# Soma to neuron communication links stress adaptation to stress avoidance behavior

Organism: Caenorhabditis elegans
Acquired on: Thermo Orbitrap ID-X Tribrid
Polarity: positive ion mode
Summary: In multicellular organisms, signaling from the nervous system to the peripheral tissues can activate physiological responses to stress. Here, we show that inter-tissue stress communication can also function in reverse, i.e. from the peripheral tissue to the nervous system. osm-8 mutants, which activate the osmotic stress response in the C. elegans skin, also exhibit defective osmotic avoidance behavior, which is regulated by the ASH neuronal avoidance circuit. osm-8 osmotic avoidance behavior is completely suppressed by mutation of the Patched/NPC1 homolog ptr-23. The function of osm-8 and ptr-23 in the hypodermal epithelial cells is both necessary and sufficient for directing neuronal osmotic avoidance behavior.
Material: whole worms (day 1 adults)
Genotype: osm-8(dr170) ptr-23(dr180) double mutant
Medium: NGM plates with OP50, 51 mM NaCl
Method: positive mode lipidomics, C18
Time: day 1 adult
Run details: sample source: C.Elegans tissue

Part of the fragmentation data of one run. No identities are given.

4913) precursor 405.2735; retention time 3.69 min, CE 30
No.,ProductMz,RelativeIntensity
1,123.1168,100
2,334.7279,82
3,202.1078,64
4,184.0755,42
5,123.0798,41
6,330.2124,40
7,97.0645,39
8,293.3338,36

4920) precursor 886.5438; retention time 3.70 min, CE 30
No.,ProductMz,RelativeIntensity
1,184.0732,100
2,185.0759,3

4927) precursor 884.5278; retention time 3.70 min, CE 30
No.,ProductMz,RelativeIntensity
1,184.0731,100
2,185.0759,3

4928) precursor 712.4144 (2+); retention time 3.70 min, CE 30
No.,ProductMz,RelativeIntensity
1,184.0731,100
2,653.3401,7
3,529.3506,6
4,360.1656,5
5,216.1240,4
6,605.3554,4
7,285.1813,3
8,185.0762,3
9,284.6841,3
10,533.3289,2
11,391.7457,2
12,202.1082,2
13,184.0426,2
14,1126.6229,2
15,921.0735,2

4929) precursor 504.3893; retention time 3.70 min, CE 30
No.,ProductMz,RelativeIntensity
1,59.0603,100
2,311.2940,88
3,381.2994,70
4,88.1119,57
5,231.9332,46
6,113.0597,45
7,381.7749,40

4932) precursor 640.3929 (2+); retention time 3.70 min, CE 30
No.,ProductMz,RelativeIntensity
1,216.1228,100
2,640.3978,45
3,533.3317,31
4,391.7438,25
5,982.5841,25
6,432.7828,21
7,202.1072,18
8,298.2013,18
9,533.8336,18
10,485.2871,15
11,284.6830,14
12,584.2565,14
13,184.0732,12
14,285.1809,11
15,983.5825,10
16,159.0650,10
17,284.1840,10
18,325.7227,9
19,166.1579,9
20,699.4086,9
21,499.2926,9
22,433.2869,9
23,392.2407,8
24,217.1264,7
25,583.2504,6
26,768.4628,6
27,426.2715,6
28,367.2600,5
29,567.3674,5
30,528.1899,5
31,242.1394,4
32,324.2170,4
33,291.1923,4
34,527.1899,4
35,581.3875,3
36,176.0932,3

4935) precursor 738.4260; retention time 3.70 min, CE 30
No.,ProductMz,RelativeIntensity
1,102.1275,100
2,184.0732,74
3,185.0766,4
4,86.0967,3
5,184.0526,3
6,103.1316,3
7,555.3652,3

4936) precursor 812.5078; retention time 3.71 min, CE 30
No.,ProductMz,RelativeIntensity
1,184.0731,100
2,812.5117,4
3,86.0961,3
4,185.0762,2

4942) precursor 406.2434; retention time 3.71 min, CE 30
No.,ProductMz,RelativeIntensity
1,184.0736,100
2,102.0909,52
3,123.1171,45
4,65.9572,34
5,335.2374,32
6,103.9337,28
7,61.9409,26
8,269.3054,25

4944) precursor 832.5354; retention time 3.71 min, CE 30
No.,ProductMz,RelativeIntensity
1,184.0731,100
2,832.5388,5
3,185.0761,4
4,786.4941,2
5,102.0910,2

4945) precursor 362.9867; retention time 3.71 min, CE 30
No.,ProductMz,RelativeIntensity
1,123.1167,100
2,202.1079,94
3,99.0438,68
4,109.1017,52
5,97.0643,48
6,143.0934,46
7,102.0919,36

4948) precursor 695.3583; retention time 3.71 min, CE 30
No.,ProductMz,RelativeIntensity
1,184.0732,100
2,184.0933,9
3,472.3571,7
4,483.6516,7
5,379.0839,7
6,195.8745,6
7,77.0755,6
8,149.0935,5

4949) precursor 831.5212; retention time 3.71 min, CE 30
No.,ProductMz,RelativeIntensity
1,184.0731,100
2,185.0761,9
3,102.0910,4
4,123.1169,2

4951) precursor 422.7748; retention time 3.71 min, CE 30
No.,ProductMz,RelativeIntensity
1,95.0855,100
2,123.1171,97
3,202.1069,94
4,87.0441,78
5,405.3701,74
6,109.1013,70
7,106.0530,67
8,126.1387,61

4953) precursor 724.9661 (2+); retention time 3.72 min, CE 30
No.,ProductMz,RelativeIntensity
1,724.9659,100
2,216.1227,48
3,184.0732,30
4,184.1694,20
5,617.9062,19
6,202.1070,16
7,517.3560,14
8,476.3164,13
9,1151.7302,13
10,574.3712,12
11,618.4072,12
12,285.1813,11
13,375.7668,10
14,298.2008,9
15,166.1588,9
16,868.5509,8
17,485.2859,8
18,385.2697,8
19,1265.7657,8
20,517.8572,8
21,284.1856,7
22,476.8190,7
23,1152.7308,7
24,533.3326,7
25,574.8720,7
26,768.4619,7
27,467.3059,7
28,325.7225,7
29,426.2735,6
30,982.5839,6
31,499.3021,6
32,567.3630,6
33,367.2607,5
34,674.9206,5
35,1266.7633,5
36,284.6838,4

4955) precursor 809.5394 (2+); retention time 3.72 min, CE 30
No.,ProductMz,RelativeIntensity
1,809.5394,100
2,184.1693,33
3,184.0730,22
4,658.9454,20
5,659.4466,15
6,1151.7274,12
7,385.2695,12
8,1434.9126,12
9,617.9075,12
10,517.3548,10
11,1435.9156,9
12,759.4945,9
13,202.1072,9
14,285.1817,8
15,618.4080,8
16,759.9955,7
17,166.1589,7
18,476.3163,6
19,1152.7288,6
20,302.1960,6
21,868.5550,5
22,517.8574,5
23,485.2840,5
24,284.1860,4
25,668.4483,4
26,367.2587,4
27,467.3535,4
28,1051.6466,4
29,567.3615,4
30,768.4628,4
31,850.5388,3
32,185.1727,3
33,476.8168,3
34,585.3729,3
35,375.7669,3
36,568.3634,2

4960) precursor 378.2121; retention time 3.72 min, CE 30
No.,ProductMz,RelativeIntensity
1,99.0439,100
2,97.0648,84
3,57.0335,59
4,184.0726,52
5,89.0599,50
6,188.8640,48
7,101.0599,47
8,277.7698,43
9,237.8097,42
10,119.1355,42
11,298.9475,41

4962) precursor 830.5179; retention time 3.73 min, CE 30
No.,ProductMz,RelativeIntensity
1,184.0731,100
2,185.0768,4
3,830.5178,2

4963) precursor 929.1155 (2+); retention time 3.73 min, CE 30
No.,ProductMz,RelativeIntensity
1,184.0731,100
2,929.1187,58
3,184.1695,21
4,341.2446,17
5,202.1080,10
6,285.1819,10
7,759.5001,9
8,423.3213,9
9,166.1590,9
10,659.4426,8
11,894.5688,8
12,284.1858,8
13,759.9866,7
14,658.9433,7
15,1675.0973,6
16,385.2693,6
17,485.2858,6
18,624.4120,5
19,185.0779,5
20,737.4838,5
21,1434.9006,5
22,517.3604,5
23,1151.7545,5
24,1152.7134,5
25,618.4117,5
26,779.0224,4
27,879.5781,4
28,1390.8652,4
29,617.9072,4
30,801.0369,4
31,172.0178,4
32,1039.1416,3
33,302.1964,3
34,792.1110,3
35,313.1880,3
36,306.8964,3

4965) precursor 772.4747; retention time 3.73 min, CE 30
No.,ProductMz,RelativeIntensity
1,184.0731,100
2,772.4745,4
3,86.0961,4

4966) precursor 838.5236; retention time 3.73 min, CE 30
No.,ProductMz,RelativeIntensity
1,184.0731,100
2,185.0767,3
3,838.5292,3
4,655.4504,2

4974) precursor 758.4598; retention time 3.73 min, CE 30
No.,ProductMz,RelativeIntensity
1,184.0731,100
2,575.3823,5
3,86.0963,4
4,185.0772,3
5,758.4626,2

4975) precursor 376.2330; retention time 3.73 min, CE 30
No.,ProductMz,RelativeIntensity
1,184.0732,100
2,88.1121,59
3,157.0846,58
4,128.8763,52
5,309.0189,52
6,261.7390,46
7,113.0592,46
8,214.1805,45

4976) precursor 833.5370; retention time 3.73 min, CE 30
No.,ProductMz,RelativeIntensity
1,184.0732,100
2,185.0765,10
3,833.5483,3
4,124.9999,3

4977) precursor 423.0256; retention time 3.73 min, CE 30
No.,ProductMz,RelativeIntensity
1,306.3739,100
2,99.0433,97
3,221.1918,85
4,293.7748,83

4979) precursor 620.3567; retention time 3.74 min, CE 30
No.,ProductMz,RelativeIntensity
1,184.0731,100
2,86.0961,3

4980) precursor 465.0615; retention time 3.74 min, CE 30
No.,ProductMz,RelativeIntensity
1,292.2996,100
2,123.1167,74
3,89.0594,67
4,310.3116,60
5,202.1089,50
6,95.0857,43
7,123.0807,38
8,303.2316,30

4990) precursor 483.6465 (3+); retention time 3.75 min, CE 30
No.,ProductMz,RelativeIntensity
1,483.6473,100
2,216.1234,89
3,284.6833,87
4,334.7284,79
5,391.7433,68
6,202.1081,65
7,412.2738,48
8,485.2846,41
9,284.1847,40
10,585.3724,36
11,412.6099,35
12,285.1848,35
13,699.4078,29
14,184.1337,29
15,335.2288,28
16,283.1761,24
17,576.8745,22
18,576.3648,21
19,450.6168,20
20,450.2859,19
21,184.1686,17
22,385.2695,15
23,426.2763,14
24,203.1117,13
25,528.3331,13
26,423.2940,13
27,577.3699,12
28,601.4457,12
29,298.2008,11
30,246.1538,9
31,153.2180,9

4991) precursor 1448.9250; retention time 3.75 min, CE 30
No.,ProductMz,RelativeIntensity
1,1448.9248,100
2,184.1694,28
3,216.1229,18
4,166.1587,15
5,298.2014,13
6,285.1803,12
7,385.2700,11
8,499.3011,10
9,668.4465,9
10,782.4748,8
11,1147.7378,7
12,367.2598,7
13,202.1069,7
14,581.3792,7
15,1348.8396,6
16,1065.6564,6
17,951.6304,6
18,864.5543,6
19,467.3481,6
20,160.9942,5
21,750.5279,5
22,1033.7010,4
23,1234.8121,4
24,302.1950,4
25,568.3604,4
26,650.4396,3
27,324.2160,3
28,245.1489,2
29,284.1856,2
30,485.2859,2
31,1066.6572,2
32,1316.8689,2
33,159.0654,2
34,184.0735,1
35,851.5309,1
36,184.1486,1

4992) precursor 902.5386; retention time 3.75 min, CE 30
No.,ProductMz,RelativeIntensity
1,184.0731,100
2,185.0770,3

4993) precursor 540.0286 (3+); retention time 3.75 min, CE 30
No.,ProductMz,RelativeIntensity
1,540.0286,100
2,334.7274,65
3,476.3182,35
4,585.3756,32
5,506.6663,25
6,202.1074,23
7,284.6837,23
8,506.9976,22
9,335.2285,21
10,184.1686,21
11,485.2877,18
12,327.2006,18
13,375.7657,17
14,284.1866,16
15,868.5503,16
16,476.8177,14
17,285.1839,13
18,586.3792,13
19,869.5488,10
20,325.7210,10
21,184.1331,9
22,507.3333,9
23,234.1776,9
24,439.6331,9
25,439.9654,8
26,717.9525,8
27,426.2731,8
28,718.4544,7
29,177.1128,7
30,367.2588,7
31,376.2680,6
32,628.4281,6
33,385.2740,6
34,166.1581,5
35,406.2659,5
36,493.3210,5

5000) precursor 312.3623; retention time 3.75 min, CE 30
No.,ProductMz,RelativeIntensity
1,62.0599,100
2,312.3628,95
3,185.0515,11
4,83.0853,11
5,274.2604,11

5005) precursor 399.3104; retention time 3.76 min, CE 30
No.,ProductMz,RelativeIntensity
1,399.3069,100
2,117.0546,65
3,339.2881,43
4,95.0855,29
5,111.1172,24
6,265.2535,23
7,381.3023,22
8,83.0854,22
9,69.0698,18
10,178.0064,16

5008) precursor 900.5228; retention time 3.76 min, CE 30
No.,ProductMz,RelativeIntensity
1,184.0732,100
2,717.4766,4
3,185.0773,3

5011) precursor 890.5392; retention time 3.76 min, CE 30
No.,ProductMz,RelativeIntensity
1,184.0731,100
2,185.0762,3
3,124.9996,3

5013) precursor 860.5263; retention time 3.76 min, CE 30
No.,ProductMz,RelativeIntensity
1,184.0731,100
2,185.0769,5
3,124.9995,3

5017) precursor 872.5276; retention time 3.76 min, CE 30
No.,ProductMz,RelativeIntensity
1,184.0731,100
2,185.0765,4
3,872.5383,3
4,124.9998,2

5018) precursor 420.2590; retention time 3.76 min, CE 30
No.,ProductMz,RelativeIntensity
1,184.0731,100
2,254.1584,34
3,171.1377,31
4,405.3930,29
5,258.7656,25
6,115.9583,25

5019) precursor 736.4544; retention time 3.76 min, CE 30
No.,ProductMz,RelativeIntensity
1,184.0731,100
2,658.4096,2
3,86.0962,2

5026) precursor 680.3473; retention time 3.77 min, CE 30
No.,ProductMz,RelativeIntensity
1,581.2424,100
2,184.0732,86
3,637.3035,54
4,525.1813,27
5,185.0759,9
6,582.2471,8
7,88.1122,6
8,103.0906,5
